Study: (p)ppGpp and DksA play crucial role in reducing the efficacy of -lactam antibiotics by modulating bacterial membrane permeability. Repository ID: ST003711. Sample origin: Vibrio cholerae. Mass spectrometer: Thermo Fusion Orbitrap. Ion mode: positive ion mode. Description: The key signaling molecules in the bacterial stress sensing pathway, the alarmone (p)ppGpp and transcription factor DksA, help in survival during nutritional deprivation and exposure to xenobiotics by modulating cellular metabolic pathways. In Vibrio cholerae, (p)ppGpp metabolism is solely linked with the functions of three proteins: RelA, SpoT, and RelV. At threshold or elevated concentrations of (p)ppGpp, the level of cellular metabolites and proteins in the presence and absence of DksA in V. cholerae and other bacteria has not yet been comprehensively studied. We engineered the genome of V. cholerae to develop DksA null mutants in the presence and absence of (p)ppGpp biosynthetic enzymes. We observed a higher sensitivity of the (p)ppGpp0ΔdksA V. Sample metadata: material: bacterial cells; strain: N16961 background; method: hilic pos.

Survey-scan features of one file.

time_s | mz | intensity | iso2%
6 | 222.796 | 7.4e3 | -
10 | 226.180 | 6.2e3 | -
15 | 304.300 | 7.7e3 | -
15 | 522.597 | 6.3e3 | -
15 | 448.588 | 6.2e3 | -
17 | 205.086 | 7.0e3 | -
19 | 331.762 | 6.0e3 | -
20 | 915.336 | 6.6e3 | -
22 | 978.125 | 6.3e3 | -
24 | 674.406 | 6.0e3 | -
26 | 131.118 | 6.5e3 | -
29 | 222.900 | 6.1e3 | -
31 | 913.340 | 6.3e3 | -
31 | 502.265 | 6.1e3 | -
35 | 136.105 | 6.0e3 | -
36 | 218.154 | 7.0e3 | -
36 | 388.342 | 6.3e3 | -
38 | 139.148 | 5.9e3 | -
38 | 826.664 | 5.9e3 | -
42 | 314.799 | 9.2e3 | -
42 | 394.347 | 6.4e3 | -
42 | 194.855 | 6.3e3 | -
43 | 933.308 | 7.3e3 | -
45 | 453.168 | 9.2e3 | -
47 | 611.185 | 6.0e3 | -
49 | 293.175 | 6.1e3 | -
54 | 777.539 | 1.0e5 | -
54 | 652.492 | 9.0e4 | -
54 | 408.368 | 9.0e4 | -
54 | 706.538 | 7.5e4 | -
54 | 357.240 | 7.1e4 | -
54 | 389.095 | 5.5e4 | -
54 | 583.304 | 5.2e4 | -
54 | 519.179 | 4.4e4 | -
54 | 465.228 | 4.3e4 | -
54 | 576.378 | 4.1e4 | -
54 | 553.281 | 2.8e4 | -
54 | 560.386 | 2.7e4 | -
54 | 687.496 | 2.7e4 | -
54 | 563.207 | 2.7e4 | -
